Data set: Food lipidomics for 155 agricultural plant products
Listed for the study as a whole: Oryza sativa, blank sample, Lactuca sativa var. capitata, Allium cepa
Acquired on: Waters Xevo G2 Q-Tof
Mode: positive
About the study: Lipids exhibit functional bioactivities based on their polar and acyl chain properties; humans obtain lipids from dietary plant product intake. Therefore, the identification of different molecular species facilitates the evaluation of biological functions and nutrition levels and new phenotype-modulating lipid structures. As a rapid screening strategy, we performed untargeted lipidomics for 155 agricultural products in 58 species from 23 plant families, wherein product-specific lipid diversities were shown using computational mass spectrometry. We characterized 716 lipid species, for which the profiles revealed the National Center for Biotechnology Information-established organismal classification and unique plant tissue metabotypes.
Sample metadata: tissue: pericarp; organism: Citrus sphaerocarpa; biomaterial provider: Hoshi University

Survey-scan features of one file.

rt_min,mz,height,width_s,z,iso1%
10.01,392.286,4.4e2,4,-,-
10.01,151.122,3.7e2,5,-,-
10.01,170.130,1.0e3,4,-,-
10.02,171.152,5.0e2,2,-,-
10.02,338.335,3.1e2,2,-,-
10.02,128.108,5.5e2,3,-,-
10.02,114.092,5.3e2,3,-,-
10.02,887.814,4.8e2,3,-,-
10.02,111.088,3.9e2,2,-,-
10.03,129.103,5.7e2,2,-,-
10.03,409.387,5.4e2,2,-,-
10.03,427.372,4.4e2,3,-,-
10.03,936.861,3.2e2,2,-,-
10.04,391.281,1.1e3,5,-,-
10.04,920.869,3.5e2,2,1,38
10.04,545.497,1.3e3,2,1,53
10.04,996.892,3.8e2,6,-,-
10.04,888.849,3.5e2,5,-,-
10.05,149.934,7.0e2,3,-,-
10.05,190.958,6.5e2,2,-,-
10.05,545.504,1.0e3,3,-,-
10.05,167.030,5.7e2,3,-,-
10.06,959.906,4.7e2,3,-,-
10.06,409.371,4.7e2,2,-,-
10.07,147.933,8.5e2,12,-,-
10.07,409.381,6.7e2,6,-,-
10.07,958.909,4.0e2,3,-,-
10.07,851.770,4.0e2,2,1,63
10.07,959.886,5.0e2,3,-,-
10.08,921.853,6.9e2,2,-,-
10.08,958.853,4.3e2,3,-,-
10.08,410.388,3.3e2,1,-,-
10.08,546.516,3.2e2,3,-,-
10.09,690.513,4.6e2,3,-,-
10.09,391.283,1.3e3,2,-,-
10.11,984.878,9.3e2,2,-,-
10.11,984.893,8.4e2,3,1,80
10.12,985.894,5.8e2,2,-,-
10.12,149.025,8.5e2,20,-,-
10.12,125.107,7.1e2,2,-,-
10.13,128.107,7.9e2,4,-,-
10.13,188.959,7.6e2,6,-,-
10.13,1058.996,7.2e2,6,-,-
10.13,171.149,5.5e2,6,-,-
10.14,391.280,1.1e3,5,-,-
10.14,169.135,7.9e2,7,-,-
10.14,986.902,6.3e2,4,-,-
10.14,1028.941,3.8e2,2,-,-
10.14,427.385,3.6e2,2,-,-
10.14,1025.920,4.2e2,1,-,-
10.15,167.035,4.4e2,5,-,-
10.15,301.206,3.9e2,2,-,-
10.15,155.118,3.7e2,6,-,-
10.15,946.867,8.5e2,3,1,69
10.16,139.123,4.4e2,5,-,-
10.16,871.558,3.9e2,2,-,-
10.16,114.091,3.7e2,2,-,-
10.17,391.273,9.7e2,3,-,-
10.17,1059.997,6.5e2,2,-,-
10.17,872.569,4.9e2,2,-,-
10.17,690.491,4.3e2,3,-,-
10.17,909.872,3.2e2,2,-,-
10.17,338.337,3.2e2,2,-,-
10.18,391.287,9.0e2,2,-,-
10.18,949.878,3.5e2,3,-,-
10.18,183.151,3.4e2,5,-,-
10.18,436.334,5.8e2,2,-,-
10.19,908.851,7.5e2,1,-,-
10.19,137.110,3.9e2,1,-,-
10.19,129.103,5.6e2,2,-,-
10.20,147.931,9.6e2,4,-,-
10.20,190.958,5.4e2,3,-,-
10.21,908.831,5.5e2,1,-,-
10.21,279.159,5.5e2,5,-,-
10.21,151.118,4.9e2,1,-,-
10.22,795.778,6.0e2,2,-,-
10.22,139.125,3.2e2,3,-,-
10.22,147.934,5.9e2,2,-,-
10.23,908.875,4.9e2,4,1,64
10.23,171.151,4.3e2,2,-,-
10.24,794.775,4.6e2,3,-,-
10.24,392.289,4.5e2,2,-,-
10.24,147.931,8.9e2,27,-,-
10.24,972.882,5.1e2,2,-,-
10.24,1166.833,3.4e2,1,-,-
10.24,155.120,3.4e2,2,-,-
10.25,794.726,6.6e2,2,-,-
10.25,188.953,5.9e2,4,-,-
10.25,795.787,3.5e2,3,-,-
10.26,149.022,7.6e2,3,-,-
10.27,129.100,5.5e2,2,-,-
10.27,908.861,5.4e2,4,-,-
10.27,1024.923,4.3e2,1,-,-
10.27,1010.930,3.4e2,3,-,-
10.27,125.105,4.5e2,6,-,-
10.27,983.869,3.1e2,1,-,-
10.28,188.957,7.9e2,5,-,-
10.28,190.957,6.6e2,8,-,-
10.29,170.129,1.0e3,14,-,-
10.29,279.154,3.2e2,2,-,-
10.29,695.448,3.1e2,2,-,-
10.30,188.961,7.4e2,2,-,-
10.30,167.034,4.7e2,6,-,-
10.30,973.887,3.9e2,2,-,-
10.30,215.019,3.3e2,3,-,-
10.30,338.344,3.1e2,3,-,-
10.30,714.507,5.4e2,1,-,-
10.30,427.378,4.6e2,2,-,-
10.30,935.883,3.8e2,3,-,-
10.30,1010.896,3.1e2,3,-,-
10.31,129.101,3.7e2,1,-,-
10.31,934.890,3.0e2,6,-,-
10.31,149.928,8.6e2,1,-,-
10.31,171.150,4.8e2,1,-,-
10.31,279.156,3.4e2,2,-,-
10.32,125.106,4.4e2,2,-,-
10.32,983.857,3.6e2,2,-,-
10.32,998.926,3.3e2,3,-,-
10.32,114.091,3.8e2,3,-,-
10.32,1024.871,3.0e2,2,-,-
10.33,427.373,5.6e2,2,-,-
10.33,139.121,5.1e2,3,-,-
10.33,149.931,6.1e2,2,-,-
10.34,169.132,1.1e3,14,-,-
10.34,169.135,7.2e2,2,-,-
10.35,125.108,4.7e2,2,-,-
10.35,156.114,3.2e2,2,-,-
10.35,149.029,3.4e2,3,-,-
10.36,998.907,3.3e2,3,-,-
10.37,149.930,8.4e2,8,-,-
10.37,982.860,6.8e2,6,-,-
10.37,183.147,5.5e2,5,-,-
10.37,409.382,3.5e2,2,-,-
10.37,427.382,6.1e2,3,-,-
10.37,960.924,3.1e2,2,-,-
10.39,301.212,4.6e2,4,-,-
10.39,391.283,1.4e3,4,-,-
10.40,338.341,5.2e2,2,-,-
10.40,118.087,4.2e2,4,-,-
10.40,188.960,6.5e2,3,-,-
10.40,961.880,4.4e2,4,-,-
10.41,171.149,5.6e2,4,-,-
10.41,983.882,4.7e2,1,-,-
10.41,922.882,3.8e2,2,-,-
10.41,963.906,3.3e2,3,-,-
10.42,963.874,5.4e2,2,-,-
10.42,183.148,4.7e2,3,-,-
10.42,1016.933,4.4e2,2,-,-
10.42,392.282,4.3e2,3,-,-
10.42,1001.936,3.1e2,3,-,-
10.43,964.900,3.0e2,3,-,-
10.44,960.894,1.0e3,2,-,-
10.44,139.123,4.9e2,4,-,-
10.44,1002.954,3.5e2,4,-,-
10.45,190.956,6.8e2,3,-,-
10.45,114.088,5.5e2,2,-,-
10.45,986.900,4.9e2,1,-,-
10.45,114.092,4.0e2,4,-,-
10.45,155.118,3.2e2,3,-,-
10.46,129.099,5.3e2,2,-,-
10.46,170.127,9.5e2,3,-,-
10.46,151.119,4.6e2,1,-,-
10.46,871.585,3.1e2,2,-,-
10.47,922.879,7.3e2,2,-,-
10.49,997.867,3.7e2,4,-,-
10.49,427.383,5.3e2,5,-,-
10.49,301.212,5.1e2,2,-,-
10.50,301.217,4.8e2,3,-,-
10.50,149.931,9.0e2,5,-,-
10.50,125.107,4.0e2,4,-,-
10.50,102.092,3.2e2,1,-,-
10.51,1591.440,3.8e2,2,-,-
10.51,188.958,7.5e2,9,-,-
10.51,998.871,5.7e2,2,-,-
10.52,183.148,4.6e2,2,-,-
10.52,111.091,5.9e2,5,-,-
10.52,114.088,3.4e2,1,-,-
10.53,948.900,4.2e2,2,-,-
10.54,922.873,3.2e2,2,-,-
10.54,880.804,3.3e2,2,-,-
10.54,810.729,3.2e2,1,-,-
10.55,880.828,3.2e2,2,-,-
10.56,279.161,3.8e2,5,-,-
10.56,392.295,4.2e2,3,-,-
10.57,167.034,6.0e2,2,-,-
10.57,872.562,3.9e2,2,-,-
10.57,155.118,3.5e2,3,-,-
10.57,1014.929,3.1e2,1,-,-
10.58,207.158,3.3e2,2,-,-
10.59,199.168,5.2e2,3,-,-
10.59,190.951,4.7e2,3,-,-
10.59,391.287,8.3e2,1,-,-
10.59,114.091,4.8e2,6,-,-
10.60,170.131,9.3e2,7,-,-
10.60,1590.472,4.8e2,4,-,-
10.60,427.365,4.4e2,2,-,-
10.62,151.124,4.7e2,4,-,-
10.62,183.149,4.5e2,2,-,-
10.62,391.272,6.9e2,2,-,-
10.62,190.957,9.8e2,6,-,-
10.62,188.958,6.7e2,4,-,-
10.63,155.116,3.9e2,1,-,-
10.63,118.085,3.1e2,2,-,-
10.63,871.568,4.1e2,4,-,-
10.63,338.340,3.2e2,2,-,-
10.64,392.282,4.9e2,5,-,-
10.64,427.380,4.9e2,6,-,-
10.65,188.961,5.3e2,4,-,-
10.65,1026.929,4.6e2,3,-,-
10.65,156.142,3.1e2,3,-,-
10.65,690.510,3.1e2,3,-,-
10.65,169.133,1.1e3,5,-,-
10.66,171.151,3.9e2,4,-,-
10.66,167.033,3.6e2,5,-,-
10.66,125.103,3.1e2,1,-,-
10.67,1027.909,4.0e2,2,-,-
10.67,183.146,5.5e2,3,-,-
10.67,409.385,3.0e2,1,-,-
10.68,111.093,5.6e2,2,-,-
10.68,1166.819,3.6e2,3,1,31
10.68,171.145,3.4e2,2,-,-
10.68,183.154,3.1e2,3,-,-
10.69,149.022,1.2e3,8,-,-
10.69,188.957,1.0e3,2,-,-
10.69,1589.447,7.1e2,4,-,-
10.69,149.932,9.1e2,8,-,-
10.69,984.871,9.1e2,4,-,-
10.69,129.102,4.5e2,1,-,-
10.69,338.341,3.5e2,3,-,-
10.70,912.887,5.2e2,1,-,-
10.70,427.376,5.8e2,4,1,27
10.71,170.129,1.0e3,12,-,-
10.71,714.493,3.8e2,1,-,-
10.71,301.220,4.1e2,2,-,-
10.72,171.153,5.2e2,2,-,-
10.72,155.119,3.6e2,3,-,-
10.72,128.106,8.6e2,3,-,-
10.72,984.831,5.1e2,1,-,-
10.72,936.873,3.3e2,4,-,-
10.73,998.866,4.7e2,2,-,-
10.73,129.104,3.2e2,3,-,-
10.73,171.148,4.7e2,4,-,-
10.73,125.101,4.4e2,3,-,-
10.73,1591.428,3.9e2,4,-,-
10.73,125.111,3.3e2,1,-,-
10.74,1127.053,1.3e3,3,-,-
10.74,1129.085,4.5e2,1,-,-
10.74,142.120,3.7e2,3,-,-
10.74,1218.923,3.4e2,2,-,-
10.75,147.932,6.7e2,4,-,-
10.75,158.155,6.2e2,1,-,-
10.75,1589.422,8.9e2,4,-,-
10.75,198.158,3.4e2,2,-,-
10.75,1215.967,6.9e2,3,-,-
10.75,155.115,4.3e2,2,-,-
10.75,1592.491,3.2e2,2,-,-
10.76,1215.924,5.0e2,5,-,-
10.76,183.150,6.0e2,4,-,-
10.77,984.896,3.7e2,3,-,-
10.77,1590.459,1.2e3,5,1,48
10.78,1130.093,3.2e2,3,-,-
10.78,1216.939,6.6e2,4,-,-
10.78,139.117,3.3e2,2,-,-
10.79,1589.481,6.8e2,3,-,-
10.79,1217.944,5.9e2,4,-,-
10.79,392.289,4.9e2,3,-,-
10.79,998.891,4.1e2,3,-,-
10.79,151.123,3.6e2,4,-,-
10.80,125.107,4.2e2,9,-,-
10.80,171.147,3.2e2,4,-,-
10.80,937.869,3.0e2,4,-,-
10.81,169.133,9.0e2,13,-,-
10.81,167.035,3.8e2,5,-,-
10.81,1589.459,1.1e3,2,-,-
10.81,149.931,7.5e2,6,-,-
10.81,1591.439,5.8e2,2,-,-
10.82,871.561,3.1e2,3,-,-
10.82,139.121,4.3e2,3,-,-
10.82,963.916,3.7e2,2,-,-
10.83,167.032,3.6e2,2,-,-
10.83,155.121,3.2e2,4,-,-
10.83,188.958,9.3e2,7,-,-
10.83,998.904,4.7e2,1,1,89
10.84,147.932,8.8e2,7,-,-
10.84,714.478,3.3e2,2,-,-
10.85,338.337,5.7e2,2,-,-
10.85,1592.464,4.5e2,2,-,-
10.85,392.280,3.8e2,3,-,-
10.86,998.889,5.0e2,1,-,-
10.86,301.220,3.4e2,5,-,-
10.87,190.958,7.3e2,9,-,-
10.87,392.290,4.8e2,2,-,-
10.87,155.117,4.6e2,3,-,-
10.87,207.155,3.2e2,2,-,-
10.87,199.168,3.2e2,3,-,-
10.87,999.871,4.3e2,2,-,-
10.88,988.940,5.2e2,1,1,35
10.89,427.374,6.8e2,3,-,-
10.90,950.919,5.2e2,2,-,-
10.90,125.105,4.4e2,6,-,-
10.91,1590.461,1.0e3,8,-,-
10.91,338.348,3.6e2,3,-,-
10.92,301.214,4.4e2,5,-,-
10.92,139.116,3.5e2,1,-,-
10.92,988.938,3.3e2,2,-,-
10.93,926.919,3.6e2,2,-,-
10.94,926.869,4.0e2,2,-,-
10.94,142.124,3.7e2,3,-,-
10.94,188.961,5.1e2,2,-,-
10.94,129.101,4.6e2,2,-,-
10.94,1593.467,3.1e2,2,-,-
10.95,427.380,5.3e2,3,-,-
10.95,188.958,8.0e2,17,-,-
10.95,1591.476,7.8e2,2,-,-
10.95,155.116,6.6e2,5,-,-
10.95,714.501,3.2e2,2,-,-
10.95,989.928,3.1e2,3,-,-
10.96,149.025,6.1e2,4,-,-
10.96,183.149,7.9e2,5,-,-
10.97,301.220,4.2e2,4,-,-
10.98,301.214,3.9e2,3,-,-
10.98,235.167,3.8e2,2,-,-
10.98,114.089,3.7e2,3,-,-
10.99,128.107,5.7e2,2,-,-
10.99,1592.457,4.3e2,3,-,-
10.99,251.184,4.1e2,2,-,-
10.99,129.104,3.8e2,6,-,-
11.00,427.373,5.1e2,3,-,-
11.00,171.145,4.0e2,6,-,-
11.00,149.020,7.2e2,4,-,-
11.00,118.084,3.3e2,2,-,-
11.00,183.139,5.2e2,2,-,-
11.01,114.093,4.9e2,5,-,-
11.01,338.342,3.2e2,6,-,-
11.01,207.162,3.2e2,2,-,-
11.02,158.152,3.4e2,2,-,-
11.02,137.104,3.7e2,3,-,-
11.03,1591.458,9.1e2,11,-,-
11.03,151.123,6.2e2,2,-,-
11.04,129.101,3.8e2,6,-,-
11.04,190.956,8.0e2,1,-,-
11.04,125.102,4.0e2,2,-,-
11.04,156.139,3.4e2,4,-,-
11.05,142.120,3.9e2,2,-,-
11.06,1591.409,4.9e2,2,-,-
11.06,199.169,3.4e2,4,-,-
11.07,1593.453,3.5e2,2,-,-
11.07,149.023,1.0e3,5,-,-
11.07,301.207,4.0e2,4,-,-
11.08,125.107,4.5e2,4,-,-
11.09,1590.457,1.4e3,7,-,-
11.09,279.161,3.1e2,2,-,-
11.09,1590.512,4.1e2,2,-,-
11.10,111.091,1.1e3,2,-,-
11.11,139.122,4.8e2,1,-,-
11.13,183.149,5.0e2,6,-,-
11.13,427.373,5.6e2,3,-,-
11.13,1592.473,3.1e2,2,-,-
11.14,188.954,5.2e2,4,-,-
11.14,149.928,5.0e2,2,-,-
11.16,147.931,8.8e2,11,-,-
11.16,190.957,7.1e2,6,-,-
11.16,114.089,3.4e2,3,-,-
11.16,170.128,9.7e2,8,-,-
11.16,338.341,4.6e2,2,-,-
11.16,139.122,3.8e2,6,-,-
11.17,279.156,3.8e2,2,-,-
11.18,392.290,4.5e2,3,-,-
11.18,128.110,3.5e2,2,-,-
11.19,190.957,7.5e2,10,-,-
11.19,690.507,3.0e2,3,-,-
11.19,1590.449,1.1e3,3,-,-
11.19,207.156,8.6e2,2,-,-
11.19,171.139,3.2e2,3,-,-
11.20,391.281,1.1e3,5,-,-
11.20,188.960,6.9e2,1,-,-
11.20,1499.426,3.8e2,2,-,-
11.20,139.116,3.4e2,3,-,-
11.21,151.120,6.7e2,1,-,-
11.21,137.104,4.4e2,1,-,-
11.21,942.937,3.2e2,1,-,-
11.21,940.900,1.4e3,5,-,-
11.21,1500.423,4.2e2,2,-,-
11.21,1592.445,4.1e2,1,-,-
11.22,188.958,8.9e2,4,-,-
11.23,1499.398,6.8e2,5,-,-
11.23,982.922,4.0e2,5,-,-
11.23,183.153,3.3e2,2,-,-
11.23,149.931,8.2e2,9,-,-
11.24,941.900,8.3e2,6,1,66
11.24,969.922,5.3e2,2,-,-
11.24,981.935,3.4e2,2,-,-
11.24,983.944,3.4e2,3,-,-
11.24,940.912,1.3e3,4,-,-
11.25,114.091,4.4e2,3,-,-
11.25,142.124,3.2e2,2,-,-
11.26,149.018,4.6e2,1,-,-
11.26,139.118,3.8e2,1,-,-
11.27,450.359,5.1e2,2,-,-
11.27,1591.433,6.6e2,1,-,-
